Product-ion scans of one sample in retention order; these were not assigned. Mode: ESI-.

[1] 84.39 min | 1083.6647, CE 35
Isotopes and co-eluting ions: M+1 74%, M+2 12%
strong (>30%): 758.7855 856.7959 659.1923 564.0122 906.2690
medium (5-30%): 979.8333 778.2042 1025.8557

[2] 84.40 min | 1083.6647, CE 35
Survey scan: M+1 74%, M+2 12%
strong (>30%): 1069.8337 1066.6030 777.6531 1004.8274 580.8732 915.4781 640.5979
medium (5-30%): 752.0865 989.2676 1040.3125 589.1667

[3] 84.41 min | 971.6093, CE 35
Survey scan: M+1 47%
strong (>30%): 452.3917 453.4022 454.4417
medium (5-30%): 928.8306 603.3004 578.5693
weak (<5%): 606.1976

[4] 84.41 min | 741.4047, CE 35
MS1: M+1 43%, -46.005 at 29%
strong (>30%): 528.7341 723.3470 280.3205 694.7750 607.3996 461.2325 617.4457 455.2280 365.4481 653.3220 677.5441 293.1439 709.2709 341.3029

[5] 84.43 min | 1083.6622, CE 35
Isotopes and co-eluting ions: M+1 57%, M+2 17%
strong (>30%): 630.2123 930.2765 750.4623 991.3798 1065.9624
medium (5-30%): 371.0938 907.1310 697.3358

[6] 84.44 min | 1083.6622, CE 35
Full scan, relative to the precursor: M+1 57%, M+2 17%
strong (>30%): 1022.5704 1066.5730 804.5875 934.6121 1020.2498

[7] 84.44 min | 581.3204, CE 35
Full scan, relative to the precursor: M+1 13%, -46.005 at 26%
strong (>30%): 504.3823
medium (5-30%): 537.7006 421.3804 281.1107 344.0327 443.4515
weak (<5%): 535.2758 433.2613

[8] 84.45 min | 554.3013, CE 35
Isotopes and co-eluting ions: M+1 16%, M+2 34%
strong (>30%): 504.3916
medium (5-30%): 510.2661 451.8829 489.8538
weak (<5%): 536.2711 535.3882 499.5119

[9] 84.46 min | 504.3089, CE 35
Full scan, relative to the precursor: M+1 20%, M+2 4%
strong (>30%): 279.2828 280.2946

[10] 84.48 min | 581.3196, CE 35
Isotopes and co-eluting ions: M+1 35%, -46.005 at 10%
strong (>30%): 504.4152
medium (5-30%): 563.1062 535.3298 415.1951 279.3475 433.4064 519.3964
weak (<5%): 281.0881

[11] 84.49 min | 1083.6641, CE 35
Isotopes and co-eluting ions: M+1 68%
strong (>30%): 802.7329 999.8904 1017.4061 797.6852 767.5386
medium (5-30%): 328.2610

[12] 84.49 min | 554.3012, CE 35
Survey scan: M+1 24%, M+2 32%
strong (>30%): 504.4239
medium (5-30%): 535.4435 536.4496 518.5336 453.4795 481.4224 469.8666
weak (<5%): 508.3774

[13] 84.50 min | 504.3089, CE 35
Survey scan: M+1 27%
strong (>30%): 279.2953 280.2869

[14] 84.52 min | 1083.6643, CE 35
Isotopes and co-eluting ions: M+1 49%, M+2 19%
strong (>30%): 799.6130 776.3011 647.4862 778.6001
medium (5-30%): 1067.4669 801.8955 949.5491 1027.2916

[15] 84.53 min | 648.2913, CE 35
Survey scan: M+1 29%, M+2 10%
strong (>30%): 564.2370 504.4636
medium (5-30%): 588.1040 629.9803 612.7471 560.4930
weak (<5%): 613.8834 535.9697

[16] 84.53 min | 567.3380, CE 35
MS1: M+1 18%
strong (>30%): 507.4324 506.3918
medium (5-30%): 505.3436

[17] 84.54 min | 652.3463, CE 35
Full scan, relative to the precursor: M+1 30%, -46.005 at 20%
strong (>30%): 504.3871 478.3928 418.4981 606.3039 637.6602 602.1392 634.4161 479.0380 568.1168 621.2300 432.2791
medium (5-30%): 605.6178 568.7216 589.1477

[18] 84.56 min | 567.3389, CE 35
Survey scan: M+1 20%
strong (>30%): 507.4619
medium (5-30%): 506.3797 505.4879 504.3615

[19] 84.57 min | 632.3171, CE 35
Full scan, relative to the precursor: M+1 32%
strong (>30%): 279.2336 201.2379 572.3331
medium (5-30%): 364.0722 280.1945 504.7546 369.0219 531.7193 533.4615 352.3187 202.2165 242.9836 475.4868 465.2294

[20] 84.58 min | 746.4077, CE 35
strong (>30%): 682.2684 683.3844 692.7199 643.3885 728.5731 485.0743 424.5176 415.2440 506.7520 710.7496 668.9997 726.1007 591.2695 685.3134

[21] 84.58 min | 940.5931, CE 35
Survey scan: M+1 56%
strong (>30%): 872.3157 856.5695 922.6098 452.3171
medium (5-30%): 714.3234 765.6201 769.3864 923.4533 925.9288

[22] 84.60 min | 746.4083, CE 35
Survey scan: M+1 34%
strong (>30%): 682.2183
medium (5-30%): 479.2477 700.4171 415.3586 658.8434 313.6781 686.6588 496.2827 661.9459 283.2514 729.3602 710.5112

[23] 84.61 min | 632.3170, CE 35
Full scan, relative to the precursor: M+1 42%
strong (>30%): 201.0944 279.2685 564.7337 572.1693 600.6721 326.4064
medium (5-30%): 447.4649 614.3577 319.0767 281.2504 604.9268 556.3027 433.6605 340.0278

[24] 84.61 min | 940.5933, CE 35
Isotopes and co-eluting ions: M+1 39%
strong (>30%): 789.5456 766.6652 837.0933 893.9686 822.8045
medium (5-30%): 896.8260 313.0273 899.9511

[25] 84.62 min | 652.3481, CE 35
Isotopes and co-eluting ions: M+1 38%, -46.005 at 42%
strong (>30%): 571.5529 625.1954 598.1926 414.0870 468.3121 572.8570 569.4291 608.2585 522.2333 409.4787 592.6613 560.3638 347.2469 466.3792

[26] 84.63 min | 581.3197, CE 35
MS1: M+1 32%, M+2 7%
strong (>30%): 536.3224 505.5139 564.0680 478.9550 504.5997 425.3621 479.7518 510.9363
medium (5-30%): 292.3357 415.2606 546.9225 370.3091 281.9214 522.7062

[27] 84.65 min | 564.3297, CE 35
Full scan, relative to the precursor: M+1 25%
strong (>30%): 504.3574

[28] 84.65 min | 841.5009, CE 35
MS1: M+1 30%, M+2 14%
strong (>30%): 591.3218 629.2993 397.1932 609.1027 819.7263 738.2409 642.3759 269.1616 804.6173
medium (5-30%): 379.0118 823.3858 770.9202 707.8145 698.0644

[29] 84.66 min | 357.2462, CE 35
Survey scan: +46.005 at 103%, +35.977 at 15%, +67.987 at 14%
strong (>30%): 339.3540
medium (5-30%): 323.3640 341.2212 285.2346 271.3396
weak (<5%): 299.0935

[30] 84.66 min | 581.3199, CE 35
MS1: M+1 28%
strong (>30%): 505.3619 536.2242
medium (5-30%): 543.6336 538.3860 252.9826 394.6688 561.9967 285.3178 564.4273 522.7001 545.5119 546.5790 486.0242
weak (<5%): 431.2661

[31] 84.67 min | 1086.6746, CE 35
strong (>30%): 813.3082 1042.4519
medium (5-30%): 779.5212

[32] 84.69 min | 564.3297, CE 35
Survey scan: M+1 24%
strong (>30%): 504.3775

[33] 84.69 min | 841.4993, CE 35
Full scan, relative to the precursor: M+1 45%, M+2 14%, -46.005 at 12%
strong (>30%): 591.2092 563.4446 739.5551 609.3607 788.8664 269.2320 545.0776 249.2539 397.2200 379.2352
medium (5-30%): 647.0883 629.2322 415.0309 795.3512

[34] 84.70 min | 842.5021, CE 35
strong (>30%): 591.2618 768.4179 629.3358 592.5250 589.3475 719.3065 397.4454 269.8899 609.4728 798.4651 520.1265 268.8733 278.1720
medium (5-30%): 648.2662

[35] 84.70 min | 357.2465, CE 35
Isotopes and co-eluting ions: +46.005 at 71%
strong (>30%): 339.2892
medium (5-30%): 323.3212 341.2834
weak (<5%): 243.0836 285.3157 299.1926

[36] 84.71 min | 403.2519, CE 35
strong (>30%): 153.0451
medium (5-30%): 339.3132 357.2556 385.4529 387.3465

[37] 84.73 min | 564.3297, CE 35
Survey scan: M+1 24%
strong (>30%): 505.3602 504.3611

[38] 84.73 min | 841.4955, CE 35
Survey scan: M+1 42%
strong (>30%): 397.2634 379.1623 818.7966 630.0622 339.1487 824.6539 731.8268 796.0690 322.0295 380.3440 806.5400 415.3035 531.5871 398.4714

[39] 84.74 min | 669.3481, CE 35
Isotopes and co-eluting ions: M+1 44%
strong (>30%): 651.3576 205.1104
medium (5-30%): 637.4611 633.0708 305.3587 449.5319 649.3805 291.1852 625.1646 406.3824 641.5955 589.5680 342.2053 256.0768

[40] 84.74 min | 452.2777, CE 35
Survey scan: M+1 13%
strong (>30%): 255.2408 407.3950 256.3038
weak (<5%): 435.1864

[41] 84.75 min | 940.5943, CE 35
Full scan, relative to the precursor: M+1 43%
strong (>30%): 877.7686 923.5651 857.1978 273.2327 821.0728 776.6630 453.4346 895.3832
medium (5-30%): 896.2973 375.2733 629.2718 591.4832

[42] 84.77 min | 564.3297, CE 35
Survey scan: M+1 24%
strong (>30%): 505.3585 504.3991

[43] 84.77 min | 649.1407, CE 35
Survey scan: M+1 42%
strong (>30%): 564.2556 605.3233
medium (5-30%): 504.3008 565.2678 586.3843 544.6588 591.4498 506.4348 588.0606 603.1307 607.1358

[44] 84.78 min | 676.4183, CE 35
strong (>30%): 217.1371 279.3028 476.4174
medium (5-30%): 396.3397 528.5203 626.1977
weak (<5%): 656.8387 660.3169

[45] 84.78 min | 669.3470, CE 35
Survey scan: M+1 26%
strong (>30%): 249.1688 551.2996 650.6292
medium (5-30%): 609.4355 375.2059 573.5208 651.4346 593.2881 469.3943 605.2055 633.1690 301.3313 618.9155 623.5137

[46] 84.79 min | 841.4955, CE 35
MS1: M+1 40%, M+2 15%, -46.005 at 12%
strong (>30%): 536.1229 563.2286 799.3165 647.1629 557.3311 710.4029 545.1490 348.3369 763.1837 693.3705 824.8051 379.7166 593.2299 797.2735

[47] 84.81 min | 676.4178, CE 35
strong (>30%): 279.2582 217.2737
medium (5-30%): 476.3270 402.3668 658.8442 658.2353 547.4069
weak (<5%): 592.4709

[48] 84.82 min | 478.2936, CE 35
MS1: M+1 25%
strong (>30%): 461.7589 214.0960 459.4239
medium (5-30%): 393.2019 330.3231 386.3784 462.4562 394.1064 415.4463 432.3816
weak (<5%): 313.1278 460.3535

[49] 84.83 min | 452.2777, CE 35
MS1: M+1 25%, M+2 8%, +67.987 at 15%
strong (>30%): 407.4409 255.2640
medium (5-30%): 256.3015 435.2401

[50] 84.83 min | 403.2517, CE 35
strong (>30%): 152.9338
medium (5-30%): 339.1954 357.1417 385.0571 171.0219 387.2350

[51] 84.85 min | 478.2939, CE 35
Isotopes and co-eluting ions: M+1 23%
strong (>30%): 281.3344

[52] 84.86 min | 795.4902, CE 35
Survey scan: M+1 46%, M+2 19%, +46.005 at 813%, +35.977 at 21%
strong (>30%): 749.5663 731.0021 633.5315 253.0761 309.1494
medium (5-30%): 545.1733 713.7023 663.6500 693.5873 291.3505 563.5454 735.5654 731.7171 651.4752

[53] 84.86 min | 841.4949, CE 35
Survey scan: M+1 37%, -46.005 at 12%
strong (>30%): 825.4083 799.5057 669.5935 591.3806 277.3318 824.3760 339.3575 782.5178
medium (5-30%): 783.3314 581.2744 601.2136 605.5295 235.1995 797.4487

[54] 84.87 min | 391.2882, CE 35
strong (>30%): 345.2969
medium (5-30%): 373.2916 327.3418

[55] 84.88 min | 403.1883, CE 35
strong (>30%): 153.0346 357.2089 339.2707
medium (5-30%): 387.2774
weak (<5%): 159.0388

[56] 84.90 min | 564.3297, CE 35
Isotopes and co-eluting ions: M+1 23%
strong (>30%): 506.4805
medium (5-30%): 505.5593 504.4380

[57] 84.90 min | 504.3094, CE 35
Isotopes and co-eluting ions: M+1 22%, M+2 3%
strong (>30%): 279.2758

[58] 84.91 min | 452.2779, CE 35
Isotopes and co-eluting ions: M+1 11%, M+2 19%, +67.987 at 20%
strong (>30%): 255.2415

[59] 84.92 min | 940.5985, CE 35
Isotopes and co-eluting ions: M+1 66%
strong (>30%): 857.8983 865.1251 877.4777 793.4733 422.1910 841.9909 911.4490 789.0298 590.5385 832.9987
medium (5-30%): 805.4012 882.3887

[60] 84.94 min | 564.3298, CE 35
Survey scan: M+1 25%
strong (>30%): 506.3677 505.5582
medium (5-30%): 504.3317

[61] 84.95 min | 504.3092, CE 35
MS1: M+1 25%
strong (>30%): 279.2686

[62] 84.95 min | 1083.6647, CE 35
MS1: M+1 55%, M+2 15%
strong (>30%): 929.6350 778.8620 1017.9589 977.5913
medium (5-30%): 886.1526 564.4207

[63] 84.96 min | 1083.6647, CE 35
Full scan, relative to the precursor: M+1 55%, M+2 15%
strong (>30%): 565.2643 1022.3373 1037.1379 1066.0620 855.1498 1061.7837 1080.5837 689.1512 908.2506
medium (5-30%): 1067.7738 876.9065 955.8240 1041.1335

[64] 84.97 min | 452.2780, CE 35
strong (>30%): 196.0867 405.8295 152.9575 415.9965
medium (5-30%): 214.0571 408.2757 406.6784 296.0777 295.1537 244.8221 433.2922 434.1432 210.1696 218.9051

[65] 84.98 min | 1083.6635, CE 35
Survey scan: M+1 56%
strong (>30%): 1066.5538 861.5797 905.4757
medium (5-30%): 857.3719

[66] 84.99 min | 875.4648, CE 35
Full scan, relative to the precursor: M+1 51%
strong (>30%): 829.2330 856.8671 858.2556
medium (5-30%): 771.2843 699.5573 633.4422 828.2768 551.6901 355.2750 831.9678 833.7925 582.9914 740.9629 799.4141

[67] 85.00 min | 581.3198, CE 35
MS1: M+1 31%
strong (>30%): 504.4865
medium (5-30%): 537.2391 562.8029 485.4617 566.5235 579.2514 520.5639 489.4747 452.9105 534.9099 477.0947 410.2229 323.2805
weak (<5%): 539.5776

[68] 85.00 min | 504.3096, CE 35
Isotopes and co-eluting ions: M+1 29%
strong (>30%): 279.2417 280.2874

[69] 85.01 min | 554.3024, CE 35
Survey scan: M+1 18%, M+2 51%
strong (>30%): 504.3817
medium (5-30%): 536.3792 458.4771 464.2896 537.8266

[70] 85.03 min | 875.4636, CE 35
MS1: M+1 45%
strong (>30%): 829.0063
medium (5-30%): 458.4472 857.5539 829.6124 728.5430 856.1255 804.4427 613.4423 656.6931 816.8027 822.0233 402.4190 774.6603 740.7239

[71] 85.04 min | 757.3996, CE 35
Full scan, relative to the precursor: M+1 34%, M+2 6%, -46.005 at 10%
strong (>30%): 445.1075 493.8806 329.3042 739.5755 711.4533 687.5174
medium (5-30%): 721.4102 349.3071 656.7240 713.2191 525.4420 459.2706 408.0475 385.3441

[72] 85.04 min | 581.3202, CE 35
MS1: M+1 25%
strong (>30%): 504.4279 562.2604 563.9409 439.4902 480.9080 382.2569 476.5198 495.6763 360.9772
medium (5-30%): 279.2713 509.5016 205.1226 437.1924 537.1874

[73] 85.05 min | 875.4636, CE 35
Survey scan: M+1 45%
strong (>30%): 830.8237 829.3079 857.4595 517.9482 778.6646 548.2523 830.1304 511.4633 580.2144 704.9654 646.4465 710.9664
medium (5-30%): 842.5809 859.1359

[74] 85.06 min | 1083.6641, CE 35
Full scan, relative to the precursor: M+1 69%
strong (>30%): 777.3627 1066.4485 1022.4097
medium (5-30%): 709.5929 1048.0627 1023.1307 811.9817

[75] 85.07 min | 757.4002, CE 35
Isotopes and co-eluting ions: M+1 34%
strong (>30%): 711.4146 739.3946 451.1981
medium (5-30%): 752.9411 445.2702 697.4885 582.6497 659.1906 429.6504 605.3624 651.2479 443.3617 719.5892 673.1023

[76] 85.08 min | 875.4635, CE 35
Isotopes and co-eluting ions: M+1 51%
strong (>30%): 830.3573 857.6868 829.0393
medium (5-30%): 658.4272 575.3893 552.4590 815.6479 780.2924 750.3032 355.0845 859.5326 527.2541 288.9366 840.5976

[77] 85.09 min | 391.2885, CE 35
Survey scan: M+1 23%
strong (>30%): 345.2663
medium (5-30%): 373.3099 347.1796
weak (<5%): 337.1456

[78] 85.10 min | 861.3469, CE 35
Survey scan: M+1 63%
strong (>30%): 685.1746 461.3428 505.1711 817.3864
medium (5-30%): 829.3540 325.0287 671.5291 527.9325 765.2830 843.5896 369.4359 715.9762 637.7329 842.9171

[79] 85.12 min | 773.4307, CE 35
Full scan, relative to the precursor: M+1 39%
strong (>30%): 755.4446 605.0770 754.8011 729.4703
medium (5-30%): 737.3596 445.3361 591.4766 294.9284 325.2508 705.5576 443.1278 575.5837 503.0812 735.1786

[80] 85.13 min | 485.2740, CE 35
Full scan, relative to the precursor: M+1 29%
strong (>30%): 469.3421 421.3269 277.2882 318.9344 428.4333 280.2343 470.4501 438.6770
medium (5-30%): 439.3254 422.4020 429.4377 466.5139 467.4832 211.0403

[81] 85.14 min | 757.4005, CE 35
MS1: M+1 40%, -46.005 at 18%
strong (>30%): 724.2637 669.8824 374.3350 740.0446
medium (5-30%): 568.9318 479.7016 624.3887 290.1593 565.0800 673.4396 698.7347 722.5770 714.6025

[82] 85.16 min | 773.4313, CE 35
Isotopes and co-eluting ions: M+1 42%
strong (>30%): 750.3569 755.4053 605.3013 727.0904 433.4408 607.3438 443.3323 669.0395 701.2642 599.3009 537.5309 709.1141
medium (5-30%): 493.7017 435.4101

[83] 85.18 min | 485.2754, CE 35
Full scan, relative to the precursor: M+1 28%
strong (>30%): 277.2353 438.7886 469.4693
medium (5-30%): 280.2890 421.4701 467.3457 428.4159 466.5129 429.3433 441.3171 457.3886 379.1723 468.0463 366.7396

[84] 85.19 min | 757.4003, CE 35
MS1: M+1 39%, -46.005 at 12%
strong (>30%): 712.2662 726.3188 427.2604 700.4338 448.3715 695.2233 687.0795 355.8199
medium (5-30%): 451.0707 690.5302 740.3592 697.9814 604.8677 578.4059

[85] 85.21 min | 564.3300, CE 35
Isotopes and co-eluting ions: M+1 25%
strong (>30%): 504.3693

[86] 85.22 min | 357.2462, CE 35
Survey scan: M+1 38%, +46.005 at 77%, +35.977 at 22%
strong (>30%): 339.3438
medium (5-30%): 323.2192 341.2617 285.2494 299.2947
weak (<5%): 215.1443

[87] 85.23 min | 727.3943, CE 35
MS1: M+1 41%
strong (>30%): 663.2891 681.2971
medium (5-30%): 683.2164 249.1277 251.0571 252.9295 431.3804 616.4996 588.0146 667.4649 349.1777 554.8765 481.4031
weak (<5%): 517.5636

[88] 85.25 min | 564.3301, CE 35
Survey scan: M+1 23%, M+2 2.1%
strong (>30%): 504.3880

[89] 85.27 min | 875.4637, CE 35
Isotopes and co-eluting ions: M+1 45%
strong (>30%): 833.1982 841.4865 830.7734 859.6790 624.1497 737.5536
medium (5-30%): 565.3312 813.1700 332.3657 831.4594 842.8372 654.1821 639.2169 523.7032

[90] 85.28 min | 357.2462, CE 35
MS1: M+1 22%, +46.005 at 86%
strong (>30%): 339.2650
medium (5-30%): 323.3911 341.2906 243.1890
weak (<5%): 285.2613 271.3102

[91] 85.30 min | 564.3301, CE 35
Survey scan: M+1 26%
strong (>30%): 505.3852
medium (5-30%): 504.5106

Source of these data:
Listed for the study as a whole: Petroselinum crispum, blank sample
MS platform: LTQ-FT (Thermo Fisher Scientific)
Sample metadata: organism: Petroselinum crispum; tissue: shoot; treatment: cultivation shelf grown; cultivar: Paramount
Title: LC-MS analysis of parsley
